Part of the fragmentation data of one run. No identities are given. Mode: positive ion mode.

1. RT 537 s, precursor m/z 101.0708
101.108 <12>;
101.071 <100>;
100.114 <9>;
100.073 <9>

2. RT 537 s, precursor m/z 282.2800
265.252 <64>;
240.268 <57>;
234.298 <44>;
205.186 <70>;
165.165 <73>;
156.140 <61>;
130.027 <88>;
128.071 <58>;
125.130 <82>;
121.101 <100>;
97.100 <67>

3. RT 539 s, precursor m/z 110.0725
110.072 <100>;
109.102 <37>;
109.075 <42>

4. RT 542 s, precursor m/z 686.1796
686.184 <42>;
430.081 <21>;
429.082 <18>;
373.094 <37>;
372.097 <38>;
371.107 <60>;
357.068 <18>;
356.073 <92>;
355.075 <100>;
341.024 <17>;
322.075 <17>;
302.199 <17>;
301.070 <18>;
300.058 <21>;
299.063 <79>;
299.029 <20>;
297.082 <23>;
285.015 <22>;
281.051 <60>;
268.006 <24>;
267.006 <38>;
225.062 <30>;
223.067 <89>;
207.033 <31>;
191.004 <20>;
154.095 <19>;
151.125 <21>;
125.132 <23>

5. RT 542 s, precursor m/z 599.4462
597.460 <17>;
581.418 <23>;
533.394 <34>;
532.412 <39>;
531.413 <100>;
528.340 <17>;
525.351 <35>;
381.297 <24>;
362.139 <19>;
346.205 <24>;
345.155 <33>;
301.071 <23>;
284.089 <34>;
267.096 <23>;
265.174 <19>;
255.179 <19>;
214.988 <26>;
210.991 <28>;
194.986 <22>;
191.022 <20>;
180.977 <22>;
179.992 <25>;
179.000 <49>;
165.006 <17>;
164.985 <23>;
127.039 <18>;
124.087 <17>;
109.107 <17>

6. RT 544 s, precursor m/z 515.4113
515.419 <100>;
513.452 <12>;
513.392 <10>;
500.439 <13>;
499.492 <21>;
497.397 <12>;
478.524 <10>;
469.422 <10>;
454.391 <12>;
443.442 <20>;
419.053 <7>;
329.208 <11>;
320.261 <13>;
314.295 <15>;
313.270 <13>;
310.270 <13>;
305.137 <14>;
289.182 <13>;
280.272 <11>;
238.120 <15>;
207.210 <40>;
153.175 <23>;
151.152 <17>;
137.133 <20>;
113.134 <26>;
101.058 <15>;
90.981 <28>

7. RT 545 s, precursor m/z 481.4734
481.474 <100>;
479.447 <9>;
479.380 <18>;
443.425 <11>;
433.425 <11>;
419.398 <10>;
416.389 <10>;
379.333 <13>;
335.290 <13>;
327.324 <9>;
312.321 <9>;
310.303 <15>;
300.317 <15>;
299.300 <9>;
283.284 <16>;
282.282 <36>;
254.246 <18>;
243.239 <12>;
233.235 <10>;
228.021 <10>;
226.225 <15>;
226.184 <17>;
215.213 <9>;
199.192 <11>;
183.109 <11>;
153.168 <18>;
128.152 <10>;
127.112 <12>

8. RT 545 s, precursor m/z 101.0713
101.072 <100>;
99.187 <3>

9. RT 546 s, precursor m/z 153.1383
153.137 <100>;
107.046 <9>

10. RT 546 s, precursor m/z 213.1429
213.140 <100>;
196.164 <4>;
195.145 <29>;
155.049 <16>;
148.110 <29>;
113.020 <25>

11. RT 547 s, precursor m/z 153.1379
153.136 <100>;
110.091 <12>

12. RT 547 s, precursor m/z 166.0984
166.095 <100>;
150.087 <15>;
149.108 <9>;
149.037 <16>;
148.087 <10>;
135.093 <4>;
125.087 <32>;
124.148 <8>;
123.051 <27>

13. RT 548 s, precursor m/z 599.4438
597.422 <12>;
596.605 <16>;
596.472 <10>;
596.369 <9>;
582.411 <9>;
563.428 <9>;
532.410 <27>;
531.408 <100>;
525.381 <12>;
447.375 <9>;
423.215 <10>;
413.225 <10>;
329.241 <11>;
329.148 <11>;
291.199 <23>;
283.081 <13>;
270.195 <10>;
267.091 <15>;
256.071 <12>;
229.001 <12>;
213.008 <14>;
197.016 <11>;
195.040 <11>;
194.994 <32>;
181.118 <9>;
178.998 <21>;
123.115 <10>;
123.009 <16>

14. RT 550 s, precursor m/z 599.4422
599.437 <40>;
597.480 <24>;
597.462 <22>;
583.418 <86>;
532.402 <16>;
531.407 <100>;
531.314 <28>;
527.363 <39>;
497.318 <16>;
472.308 <20>;
471.300 <48>;
470.285 <16>;
433.263 <17>;
431.236 <16>;
356.072 <18>;
339.205 <23>;
309.207 <18>;
306.123 <22>;
291.153 <15>;
283.081 <19>;
267.086 <44>;
241.218 <22>;
219.179 <17>;
213.008 <18>;
200.982 <18>;
180.002 <15>;
178.996 <27>;
109.100 <18>

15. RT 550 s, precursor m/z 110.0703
110.402 <4>;
110.126 <7>;
110.071 <100>;
109.183 <4>;
109.083 <17>

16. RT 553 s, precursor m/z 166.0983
166.100 <100>;
125.089 <23>;
124.087 <61>

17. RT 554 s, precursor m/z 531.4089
531.412 <100>;
529.383 <12>;
511.462 <8>;
477.292 <8>;
417.263 <8>;
363.226 <10>;
345.212 <49>;
292.205 <19>;
291.202 <32>;
289.184 <11>;
284.086 <7>;
273.185 <8>;
271.802 <9>;
245.197 <13>;
241.215 <22>;
195.023 <10>;
150.136 <8>;
141.126 <16>;
125.008 <7>;
124.014 <9>;
123.012 <57>;
121.996 <9>;
117.093 <10>;
105.001 <9>;
102.983 <8>;
95.014 <13>;
85.103 <7>;
77.005 <12>

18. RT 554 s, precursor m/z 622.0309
622.031 <100>;
620.446 <5>;
619.523 <5>;
604.535 <3>;
579.394 <4>;
567.508 <5>;
555.359 <6>;
539.999 <13>;
525.480 <3>;
500.366 <5>;
496.560 <3>;
475.987 <6>;
408.250 <5>;
393.976 <4>;
373.964 <4>;
358.192 <5>;
332.938 <3>;
331.948 <3>;
269.971 <6>;
267.931 <3>;
265.255 <3>;
247.907 <4>;
232.915 <4>;
227.962 <6>;
227.930 <4>;
138.063 <3>;
124.088 <5>;
97.102 <7>

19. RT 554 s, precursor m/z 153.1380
153.137 <100>;
112.074 <20>

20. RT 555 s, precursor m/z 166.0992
166.096 <100>;
150.065 <15>;
124.085 <24>;
107.054 <20>

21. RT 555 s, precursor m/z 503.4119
503.417 <100>;
501.491 <10>;
501.432 <11>;
501.364 <9>;
501.269 <7>;
501.199 <15>;
500.469 <12>;
489.052 <6>;
487.381 <7>;
465.403 <7>;
443.424 <7>;
421.980 <13>;
412.275 <12>;
318.216 <10>;
299.208 <11>;
295.303 <8>;
294.208 <15>;
293.197 <6>;
265.189 <8>;
263.205 <11>;
251.046 <4>;
239.925 <2>;
183.207 <8>;
120.993 <12>;
79.007 <14>;
77.005 <35>

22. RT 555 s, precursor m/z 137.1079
137.108 <100>;
120.045 <23>

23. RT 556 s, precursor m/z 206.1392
206.140 <100>;
191.084 <6>;
188.117 <14>;
102.056 <10>

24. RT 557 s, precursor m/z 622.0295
622.030 <100>;
619.560 <5>;
619.502 <4>;
605.522 <4>;
572.378 <4>;
513.286 <5>;
478.989 <6>;
477.989 <7>;
456.015 <10>;
455.314 <5>;
453.207 <5>;
414.003 <4>;
349.975 <5>;
340.371 <5>;
333.961 <5>;
331.943 <7>;
290.933 <7>;
287.946 <7>;
284.086 <4>;
274.932 <4>;
269.939 <4>;
266.135 <5>;
264.101 <5>;
250.918 <5>;
245.935 <6>;
227.927 <7>;
167.141 <8>;
119.085 <5>

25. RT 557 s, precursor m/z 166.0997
166.099 <100>;
148.093 <11>;
124.087 <22>

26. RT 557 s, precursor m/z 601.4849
601.488 <100>;
599.501 <11>;
599.426 <25>;
585.367 <11>;
567.580 <12>;
530.491 <11>;
459.301 <12>;
459.255 <17>;
348.239 <12>;
343.141 <16>;
309.313 <11>;
297.092 <12>;
283.099 <14>;
281.115 <26>;
250.088 <10>;
237.994 <13>;
237.050 <14>;
229.002 <15>;
219.029 <14>;
210.985 <10>;
197.008 <18>;
194.997 <20>;
179.010 <33>;
165.991 <12>;
142.157 <20>;
142.018 <17>;
123.115 <15>;
97.108 <15>

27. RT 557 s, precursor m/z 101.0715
101.069 <100>;
100.073 <10>

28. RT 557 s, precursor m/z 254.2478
254.247 <100>;
253.808 <4>;
253.236 <8>;
253.211 <9>;
253.151 <10>

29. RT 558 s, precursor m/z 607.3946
607.390 <100>;
605.492 <20>;
605.423 <12>;
604.424 <10>;
591.473 <11>;
586.508 <11>;
552.323 <19>;
551.321 <18>;
506.411 <12>;
499.433 <10>;
496.275 <10>;
495.263 <74>;
495.199 <17>;
442.228 <9>;
440.208 <22>;
439.198 <63>;
385.153 <10>;
383.145 <46>;
369.357 <11>;
357.066 <10>;
329.083 <14>;
328.341 <20>;
327.075 <25>;
281.276 <11>;
269.015 <9>;
251.042 <18>;
237.082 <10>;
233.193 <11>

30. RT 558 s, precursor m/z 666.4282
664.460 <19>;
663.487 <10>;
643.588 <9>;
641.569 <10>;
629.375 <33>;
610.405 <10>;
608.387 <59>;
607.393 <100>;
603.406 <12>;
552.316 <11>;
551.330 <63>;
551.286 <14>;
527.429 <9>;
497.385 <10>;
496.265 <25>;
495.320 <13>;
495.266 <47>;
493.249 <11>;
441.209 <12>;
440.207 <15>;
439.201 <37>;
383.134 <28>;
355.076 <14>;
341.329 <14>;
328.088 <11>;
327.075 <34>;
301.160 <11>;
299.077 <14>

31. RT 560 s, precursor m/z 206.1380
206.141 <100>;
188.128 <39>;
180.111 <20>;
166.163 <4>;
164.081 <16>;
160.071 <16>;
102.058 <19>

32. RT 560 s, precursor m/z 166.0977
166.095 <100>;
150.070 <20>;
139.075 <31>;
125.080 <36>;
124.085 <29>;
120.082 <5>

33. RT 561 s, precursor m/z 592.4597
592.457 <32>;
590.487 <5>;
590.441 <6>;
575.451 <7>;
572.546 <7>;
545.426 <8>;
505.091 <6>;
459.421 <6>;
407.876 <7>;
405.272 <12>;
327.340 <35>;
314.752 <5>;
311.306 <6>;
310.312 <100>;
309.350 <7>;
309.318 <22>;
301.065 <9>;
299.060 <9>;
289.184 <17>;
223.069 <9>;
169.045 <10>;
153.167 <11>;
148.080 <9>;
123.014 <8>;
122.989 <5>;
120.991 <16>

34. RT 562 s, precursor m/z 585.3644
585.360 <100>;
583.479 <4>;
583.350 <5>;
582.470 <8>;
553.440 <7>;
545.023 <7>;
538.548 <7>;
497.448 <7>;
471.312 <4>;
419.252 <5>;
418.257 <5>;
415.251 <7>;
391.689 <3>;
351.216 <7>;
346.152 <16>;
345.151 <44>;
343.236 <8>;
329.248 <9>;
327.332 <7>;
325.130 <6>;
314.179 <7>;
313.185 <16>;
312.177 <9>;
296.330 <7>;
138.100 <7>;
137.133 <11>;
122.989 <5>;
112.047 <9>

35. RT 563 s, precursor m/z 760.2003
760.199 <74>;
758.542 <15>;
509.286 <10>;
445.124 <11>;
429.074 <23>;
371.100 <95>;
359.037 <15>;
357.064 <18>;
356.073 <20>;
355.068 <100>;
341.021 <22>;
340.095 <11>;
300.061 <12>;
299.059 <52>;
297.081 <23>;
285.014 <18>;
283.047 <12>;
281.050 <58>;
267.000 <43>;
265.023 <11>;
248.988 <16>;
226.952 <11>;
225.060 <15>;
225.039 <29>;
224.066 <18>;
223.063 <38>;
213.008 <16>;
207.036 <15>

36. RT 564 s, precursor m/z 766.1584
766.155 <100>;
764.196 <10>;
763.181 <9>;
762.214 <14>;
725.471 <8>;
610.890 <8>;
476.303 <8>;
447.132 <10>;
435.276 <8>;
418.268 <10>;
374.102 <9>;
373.094 <9>;
359.074 <10>;
355.070 <8>;
299.061 <8>;
282.099 <10>;
281.176 <7>;
266.991 <8>;
233.085 <7>;
229.002 <27>;
213.004 <13>;
205.009 <7>;
197.007 <16>;
194.994 <19>;
179.003 <38>;
168.059 <7>;
164.986 <8>;
151.049 <8>

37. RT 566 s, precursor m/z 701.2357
699.557 <23>;
647.393 <19>;
646.357 <51>;
645.369 <90>;
448.112 <18>;
445.113 <49>;
429.080 <24>;
374.101 <30>;
373.089 <28>;
372.102 <62>;
371.099 <100>;
356.070 <19>;
355.068 <75>;
341.021 <19>;
331.193 <19>;
301.063 <19>;
299.061 <52>;
298.082 <24>;
284.997 <17>;
281.056 <44>;
267.008 <47>;
251.958 <17>;
225.051 <18>;
224.064 <27>;
223.068 <62>;
141.132 <17>;
117.094 <28>;
100.117 <26>

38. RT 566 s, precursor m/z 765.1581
765.161 <100>;
745.599 <10>;
677.488 <10>;
663.470 <10>;
623.398 <13>;
565.323 <9>;
510.263 <11>;
505.101 <10>;
435.271 <13>;
383.147 <9>;
373.099 <28>;
360.047 <14>;
359.072 <11>;
358.062 <9>;
357.066 <27>;
355.061 <17>;
299.055 <16>;
298.077 <13>;
297.081 <11>;
283.123 <13>;
281.050 <22>;
249.083 <10>;
241.147 <12>;
225.041 <15>;
224.065 <10>;
179.001 <30>;
164.986 <12>;
103.040 <13>

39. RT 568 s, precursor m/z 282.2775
282.275 <100>;
264.229 <13>;
240.036 <7>;
151.148 <19>;
114.063 <14>;
100.075 <14>

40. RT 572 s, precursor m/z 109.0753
109.074 <100>;
108.086 <11>

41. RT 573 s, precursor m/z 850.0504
850.054 <62>;
848.224 <25>;
848.188 <28>;
847.631 <17>;
847.564 <31>;
831.474 <19>;
825.530 <18>;
810.545 <11>;
810.003 <22>;
809.001 <18>;
808.133 <16>;
807.988 <100>;
796.546 <17>;
769.680 <20>;
670.404 <18>;
583.952 <12>;
564.389 <19>;
543.959 <13>;
519.139 <14>;
500.987 <15>;
461.952 <13>;
432.930 <17>;
371.106 <36>;
356.075 <19>;
345.176 <25>;
319.938 <24>;
305.279 <19>;
175.133 <16>

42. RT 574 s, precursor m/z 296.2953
296.291 <100>;
254.289 <77>;
253.276 <18>;
226.217 <30>;
204.095 <13>;
153.168 <26>

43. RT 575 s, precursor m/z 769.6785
769.671 <100>;
767.810 <6>;
766.808 <10>;
484.843 <2>;
448.294 <3>;
436.288 <2>;
435.274 <2>;
431.310 <4>;
419.232 <3>;
418.269 <2>;
282.107 <4>;
281.102 <2>;
267.095 <3>;
263.096 <2>;
249.079 <4>;
229.000 <5>;
214.005 <2>;
213.010 <5>;
211.000 <3>;
200.020 <2>;
199.013 <2>;
198.991 <2>;
194.994 <7>;
180.987 <5>;
179.001 <14>;
173.120 <3>;
171.102 <3>;
164.991 <4>

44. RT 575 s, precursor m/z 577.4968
577.501 <100>;
575.853 <13>;
575.511 <19>;
574.479 <16>;
561.538 <13>;
518.470 <17>;
517.473 <82>;
503.475 <15>;
475.270 <15>;
472.393 <13>;
464.409 <11>;
411.092 <18>;
393.072 <9>;
390.314 <10>;
362.337 <16>;
325.071 <19>;
322.297 <14>;
311.304 <15>;
277.025 <37>;
265.189 <16>;
240.138 <22>;
235.100 <15>;
224.993 <20>;
194.117 <29>

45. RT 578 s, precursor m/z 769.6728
769.673 <100>;
768.152 <7>;
767.814 <13>;
767.686 <5>;
766.822 <7>;
687.575 <4>;
520.379 <4>;
456.456 <5>;
449.293 <8>;
435.265 <5>;
390.257 <5>;
263.084 <4>;
261.117 <5>;
249.076 <5>;
228.998 <8>;
223.999 <5>;
223.023 <5>;
214.994 <5>;
214.004 <7>;
210.993 <6>;
197.008 <8>;
196.972 <9>;
194.999 <9>;
194.968 <6>;
179.977 <4>;
179.001 <14>;
165.983 <4>;
124.087 <5>

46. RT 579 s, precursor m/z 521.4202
521.415 <100>;
519.434 <7>;
502.498 <8>;
492.466 <4>;
415.044 <6>;
346.000 <7>;
311.319 <5>;
281.278 <7>;
225.048 <7>;
127.147 <7>;
101.070 <7>

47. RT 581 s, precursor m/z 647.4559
647.449 <65>;
609.422 <8>;
592.389 <48>;
591.388 <24>;
536.347 <23>;
535.333 <100>;
483.268 <11>;
480.264 <9>;
479.281 <10>;
424.203 <17>;
423.211 <32>;
385.220 <32>;
329.173 <8>;
261.257 <12>;
210.105 <15>;
104.999 <17>

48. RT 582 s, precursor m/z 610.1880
608.575 <13>;
608.431 <16>;
594.192 <15>;
584.741 <15>;
578.126 <29>;
563.466 <17>;
420.000 <14>;
416.051 <19>;
415.028 <23>;
401.992 <21>;
401.978 <16>;
400.986 <32>;
396.315 <13>;
357.077 <20>;
356.078 <16>;
355.068 <100>;
299.066 <60>;
297.088 <19>;
295.118 <15>;
287.001 <30>;
281.049 <52>;
266.999 <41>;
265.015 <18>;
248.992 <17>;
221.081 <28>;
207.031 <13>;
147.062 <21>;
136.082 <28>

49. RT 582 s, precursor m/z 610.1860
610.181 <100>;
607.431 <15>;
592.535 <11>;
578.122 <18>;
577.105 <15>;
544.853 <9>;
462.441 <16>;
427.772 <9>;
417.025 <17>;
415.038 <24>;
400.979 <12>;
384.941 <15>;
357.073 <18>;
356.073 <52>;
355.069 <80>;
329.304 <11>;
328.970 <21>;
299.061 <22>;
288.010 <12>;
286.009 <12>;
283.030 <16>;
267.002 <26>;
239.096 <24>;
221.081 <31>;
211.015 <21>;
183.137 <17>;
149.045 <20>;
147.064 <13>

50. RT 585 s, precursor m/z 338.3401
338.339 <100>;
321.323 <20>;
303.304 <42>;
156.148 <24>;
150.138 <26>;
142.124 <35>;
125.130 <30>;
97.102 <14>

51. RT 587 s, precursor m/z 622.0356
622.028 <100>;
620.532 <3>;
620.348 <1>;
619.524 <10>;
618.593 <8>;
606.536 <5>;
556.552 <10>;
554.062 <2>;
522.562 <9>;
475.994 <5>;
416.958 <6>;
415.312 <11>;
398.968 <9>;
383.024 <5>;
365.191 <10>;
357.313 <8>;
334.924 <6>;
309.183 <8>;
290.930 <8>;
271.967 <6>;
229.924 <13>;
225.932 <9>

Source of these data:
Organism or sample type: Homo sapiens
Mass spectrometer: maXis
Preparation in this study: Saliva extracted with methanol-water (4:1); reverse-phase C18 LC-MS/MS, positive electrospray ionisation, maXis QTOF; features processed with MZmine2 and GNPS.
Extract: methanol-water (4:1)
Clinical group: severe dental caries
Method: C18 reverse phase, ESI positive, maXis
Dentition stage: Mixed
Material: saliva
Dataset: Children Saliva
